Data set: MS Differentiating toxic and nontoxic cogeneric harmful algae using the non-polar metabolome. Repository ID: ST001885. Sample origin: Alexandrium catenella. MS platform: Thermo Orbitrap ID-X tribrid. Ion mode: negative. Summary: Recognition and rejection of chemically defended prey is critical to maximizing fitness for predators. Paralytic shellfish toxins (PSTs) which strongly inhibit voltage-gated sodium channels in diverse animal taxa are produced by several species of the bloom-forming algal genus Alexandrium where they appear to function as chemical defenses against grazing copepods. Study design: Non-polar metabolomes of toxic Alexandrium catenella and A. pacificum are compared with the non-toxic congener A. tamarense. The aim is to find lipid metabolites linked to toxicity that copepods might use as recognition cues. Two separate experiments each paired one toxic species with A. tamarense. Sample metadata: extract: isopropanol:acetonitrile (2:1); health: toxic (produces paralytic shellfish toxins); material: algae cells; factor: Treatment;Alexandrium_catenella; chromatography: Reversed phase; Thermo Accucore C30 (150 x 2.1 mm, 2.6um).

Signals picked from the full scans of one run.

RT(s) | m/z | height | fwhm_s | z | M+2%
168 | 896.611 | 7.4e5 | 4 | 1 | -
168 | 835.467 | 9.1e5 | 3 | 1 | 15
169 | 879.452 | 3.2e6 | 5 | 1 | 14
169 | 657.412 | 7.8e5 | 4 | 1 | -
169 | 961.605 | 1.3e6 | 3 | 1 | 25
169 | 860.590 | 1.0e6 | 7 | 1 | 17
169 | 977.549 | 7.0e5 | 3 | 1 | -
169 | 602.445 | 6.7e5 | 5 | 1 | -
170 | 862.548 | 4.3e6 | 3 | 1 | 15
170 | 1771.029 | 7.4e5 | 6 | - | -
171 | 1356.913 | 2.5e6 | 2 | 1 | -
171 | 801.480 | 5.8e5 | 3 | 1 | -
172 | 590.446 | 3.1e8 | 5 | 1 | 6
172 | 1003.564 | 1.7e8 | 5 | 1 | 20
172 | 813.480 | 8.9e7 | 5 | 1 | 15
172 | 1358.928 | 1.1e7 | 4 | 1 | 39
172 | 1962.130 | 2.3e6 | 4 | 1 | 87
172 | 1181.901 | 1.9e6 | 4 | 1 | 22
172 | 1772.047 | 1.8e6 | 5 | 1 | 71
172 | 993.536 | 1.0e6 | 5 | - | -
172 | 957.559 | 7.2e5 | 4 | 1 | 23
173 | 1549.013 | 6.2e6 | 4 | 1 | 56
173 | 1916.126 | 1.0e6 | 3 | 1 | 60
173 | 593.454 | 1.9e6 | 5 | 1 | 6
174 | 927.458 | 1.3e6 | 6 | 1 | 17
174 | 994.540 | 6.7e5 | 6 | 1 | -
174 | 881.467 | 1.0e6 | 6 | 1 | 20
174 | 681.412 | 9.2e5 | 3 | 1 | -
175 | 803.197 | 9.5e5 | 3 | 1 | 27
175 | 1071.552 | 9.3e5 | 7 | 1 | 30
175 | 1027.564 | 9.3e5 | 4 | 1 | -
176 | 761.451 | 1.8e7 | 4 | 1 | 11
176 | 616.461 | 5.9e5 | 4 | 1 | -
177 | 864.563 | 1.4e6 | 3 | 1 | 20
177 | 898.627 | 1.1e6 | 3 | 1 | 15
177 | 979.564 | 9.0e5 | 4 | 1 | 18
178 | 413.375 | 4.4e6 | 3 | 1 | 3
178 | 158.975 | 1.7e6 | 3 | 1 | -
178 | 815.496 | 1.5e6 | 3 | 1 | -
178 | 806.564 | 7.7e5 | 3 | 1 | 14
179 | 665.417 | 3.1e6 | 4 | 1 | 9
179 | 907.483 | 3.0e6 | 3 | 1 | 17
179 | 953.473 | 1.4e6 | 3 | 1 | 19
179 | 814.548 | 6.5e5 | 5 | 1 | 15
180 | 839.495 | 1.9e8 | 3 | 1 | 16
180 | 1633.992 | 3.7e6 | 3 | 1 | 55
180 | 829.468 | 1.5e6 | 4 | 1 | 31
181 | 937.514 | 3.8e7 | 4 | 1 | 18
181 | 1029.580 | 1.5e6 | 4 | 1 | 28
181 | 564.344 | 1.2e6 | 3 | 1 | 13
181 | 1732.013 | 1.1e6 | 3 | 1 | 76
181 | 695.510 | 7.2e5 | 6 | 1 | 17
182 | 837.483 | 4.2e6 | 5 | 1 | -
182 | 1531.950 | 1.7e6 | 3 | 1 | 45
182 | 940.513 | 6.2e5 | 3 | 1 | -
183 | 737.451 | 4.8e7 | 4 | 1 | 8
183 | 976.616 | 6.4e6 | 4 | 1 | 21
183 | 811.467 | 3.9e6 | 4 | 1 | 2
183 | 197.808 | 1.4e6 | 3 | - | -
183 | 195.811 | 1.1e6 | 3 | - | -
183 | 199.805 | 5.9e5 | 3 | - | -
184 | 846.574 | 3.4e6 | 4 | 1 | 13
184 | 890.579 | 4.5e6 | 3 | 1 | 18
184 | 505.333 | 1.2e6 | 5 | 1 | 9
185 | 1093.617 | 2.3e6 | 3 | 1 | 21
185 | 815.496 | 1.2e6 | 3 | 1 | 25
185 | 604.461 | 3.6e7 | 6 | 1 | 7
185 | 746.542 | 1.7e7 | 4 | 1 | 12
185 | 158.975 | 1.1e6 | 3 | - | -
185 | 816.481 | 5.8e5 | 3 | 1 | 17
186 | 678.495 | 1.8e6 | 3 | 1 | 8
186 | 669.404 | 8.8e5 | 4 | 1 | 6
186 | 383.189 | 7.8e5 | 3 | 1 | -
187 | 955.489 | 1.3e6 | 4 | 1 | 21
187 | 1543.056 | 7.7e5 | 3 | 1 | 50
187 | 841.511 | 1.2e8 | 4 | 1 | 17
187 | 876.584 | 1.7e7 | 4 | 1 | 15
187 | 909.499 | 6.5e6 | 4 | 1 | 16
187 | 790.548 | 1.9e6 | 4 | 1 | 18
187 | 1638.025 | 1.8e6 | 3 | 1 | 48
187 | 682.526 | 1.4e6 | 3 | 1 | 10
187 | 831.483 | 9.6e5 | 5 | 1 | 38
187 | 1673.098 | 8.8e5 | 4 | 1 | 55
189 | 866.579 | 8.7e5 | 4 | 1 | 21
189 | 593.406 | 5.8e5 | 4 | 1 | 44
190 | 813.483 | 1.2e7 | 4 | 1 | 12
190 | 865.511 | 3.5e6 | 3 | 1 | 17
190 | 649.411 | 1.3e6 | 3 | 1 | -
190 | 768.527 | 8.3e5 | 5 | 1 | 11
190 | 158.975 | 6.4e5 | 4 | - | -
190 | 766.547 | 1.0e6 | 3 | 1 | 17
191 | 763.467 | 3.4e7 | 4 | 1 | 10
191 | 693.418 | 1.3e6 | 3 | 1 | 12
191 | 817.511 | 1.1e7 | 3 | 1 | 14
193 | 765.480 | 1.2e6 | 3 | 1 | 14
193 | 877.216 | 1.1e6 | 3 | 1 | 49
193 | 1043.601 | 8.1e5 | 4 | 1 | 19
193 | 984.582 | 6.2e5 | 4 | 1 | 19
194 | 916.594 | 8.3e7 | 3 | 1 | 21
194 | 1788.192 | 2.0e6 | 3 | 1 | 78
195 | 931.563 | 2.2e6 | 3 | 1 | 17
195 | 618.477 | 1.1e7 | 5 | 1 | 6
196 | 1688.161 | 2.0e6 | 3 | 1 | 63
196 | 644.474 | 7.8e5 | 5 | 1 | 9
198 | 816.563 | 1.6e8 | 6 | 1 | 15
198 | 806.536 | 8.0e5 | 6 | 1 | 24
198 | 867.527 | 7.7e5 | 5 | 1 | 20
198 | 1588.129 | 7.7e6 | 4 | 1 | 57
199 | 716.532 | 1.2e6 | 5 | 1 | 10
200 | 789.483 | 2.0e6 | 5 | 1 | 12
200 | 839.498 | 9.2e5 | 4 | 1 | -
200 | 680.511 | 1.0e6 | 4 | 1 | -
201 | 922.561 | 2.1e6 | 4 | 1 | 18
201 | 649.479 | 8.9e5 | 6 | 1 | -
201 | 884.551 | 7.6e5 | 7 | 1 | -
201 | 717.471 | 7.5e5 | 5 | 1 | -
201 | 646.490 | 6.3e5 | 4 | 1 | -
203 | 815.499 | 7.9e5 | 4 | 1 | 21
203 | 863.564 | 1.7e6 | 4 | 1 | 14
203 | 981.580 | 1.7e6 | 5 | 1 | 20
203 | 955.564 | 9.9e5 | 6 | 1 | -
204 | 787.500 | 1.5e7 | 4 | 1 | 13
204 | 827.786 | 8.6e5 | 4 | 1 | 26
204 | 918.611 | 7.4e5 | 4 | 1 | 27
204 | 842.579 | 7.3e5 | 4 | 1 | 16
204 | 441.406 | 2.7e7 | 4 | 1 | 4
204 | 837.814 | 4.4e6 | 4 | 1 | 14
204 | 431.378 | 2.1e6 | 4 | 1 | 33
204 | 555.383 | 1.4e6 | 4 | 1 | 5
205 | 881.548 | 6.0e6 | 4 | 1 | 14
205 | 158.975 | 2.9e6 | 4 | 1 | 4
206 | 664.516 | 1.1e6 | 3 | 1 | 10
206 | 834.595 | 8.2e5 | 4 | 1 | 14
206 | 1283.701 | 5.8e5 | 4 | 1 | 30
206 | 818.579 | 1.5e6 | 3 | 1 | 15
208 | 893.542 | 2.2e6 | 4 | 1 | 20
209 | 765.483 | 2.9e8 | 5 | 1 | 11
209 | 865.514 | 6.8e7 | 6 | 1 | 15
209 | 768.481 | 4.8e6 | 5 | 1 | 6
209 | 1531.974 | 4.5e6 | 4 | 1 | 42
209 | 833.471 | 7.6e5 | 7 | - | -
210 | 1632.006 | 2.0e6 | 4 | 1 | 56
210 | 1403.971 | 8.5e5 | 6 | 1 | 43
211 | 793.510 | 3.4e6 | 3 | 1 | -
212 | 999.498 | 8.5e5 | 4 | 1 | 20
212 | 848.520 | 6.6e5 | 5 | 1 | -
213 | 791.498 | 9.3e6 | 4 | 1 | -
213 | 646.490 | 4.3e6 | 4 | 1 | 8
213 | 794.506 | 1.9e6 | 3 | 1 | 24
213 | 874.605 | 1.0e6 | 4 | 1 | 18
213 | 957.580 | 8.0e5 | 4 | 1 | 25
213 | 830.579 | 9.4e5 | 3 | 1 | 14
213 | 673.456 | 6.8e5 | 3 | 1 | 26
214 | 1121.648 | 8.5e6 | 4 | 1 | 22
214 | 805.559 | 3.1e6 | 4 | 1 | 13
214 | 791.543 | 9.0e5 | 5 | 1 | 12
215 | 904.616 | 2.1e7 | 4 | 1 | 17
215 | 637.479 | 4.6e6 | 5 | 1 | 8
215 | 951.235 | 1.2e6 | 4 | 1 | 59
215 | 743.487 | 7.2e5 | 6 | 1 | 11
216 | 774.574 | 1.6e7 | 4 | 1 | 11
217 | 818.579 | 2.4e6 | 4 | 1 | 12
218 | 881.519 | 1.1e7 | 5 | 1 | 15
218 | 865.580 | 1.1e6 | 5 | 1 | 14
218 | 769.511 | 5.3e6 | 4 | 1 | 10
219 | 983.503 | 1.4e6 | 5 | 1 | 18
219 | 1149.735 | 5.9e5 | 4 | 1 | 30
219 | 796.558 | 1.4e7 | 4 | 1 | 11
219 | 800.589 | 1.9e6 | 4 | 1 | 15
219 | 864.546 | 5.9e5 | 4 | 1 | 17
220 | 491.342 | 7.8e6 | 4 | 1 | 11
220 | 1259.702 | 9.9e5 | 5 | 1 | 38
220 | 537.348 | 8.9e5 | 4 | 1 | 12
220 | 1017.577 | 1.2e6 | 4 | 1 | 28
220 | 492.342 | 7.9e5 | 4 | 1 | -
220 | 919.558 | 6.7e5 | 4 | 1 | 17
221 | 794.579 | 1.5e6 | 4 | 1 | -
221 | 867.530 | 1.2e6 | 4 | 1 | 14
221 | 983.595 | 9.9e5 | 4 | 1 | 20
221 | 931.523 | 8.8e5 | 4 | 1 | -
222 | 158.975 | 1.2e6 | 7 | - | -
222 | 849.585 | 7.0e5 | 6 | 1 | -
222 | 747.465 | 1.1e6 | 4 | 1 | 13
222 | 703.458 | 6.3e5 | 4 | 1 | 12
222 | 817.436 | 6.1e5 | 4 | 1 | 23
223 | 819.574 | 1.5e6 | 5 | 1 | 14
224 | 1171.664 | 2.4e6 | 4 | 1 | 22
224 | 879.593 | 8.2e5 | 6 | 1 | 16
225 | 793.511 | 1.2e6 | 5 | 1 | 15
225 | 744.491 | 2.1e6 | 3 | 1 | 9
225 | 816.519 | 7.6e5 | 4 | 1 | 14
226 | 651.495 | 1.9e7 | 4 | 1 | 8
226 | 967.508 | 3.3e6 | 4 | 1 | 20
226 | 819.527 | 3.2e6 | 5 | 1 | 15
226 | 687.472 | 2.0e6 | 3 | 1 | 33
226 | 751.421 | 1.1e6 | 3 | 1 | 9
226 | 765.488 | 1.1e6 | 3 | 1 | 9
226 | 811.479 | 9.4e5 | 3 | 1 | 13
226 | 680.511 | 1.3e6 | 3 | 1 | 9
227 | 959.595 | 1.7e7 | 4 | 1 | 16
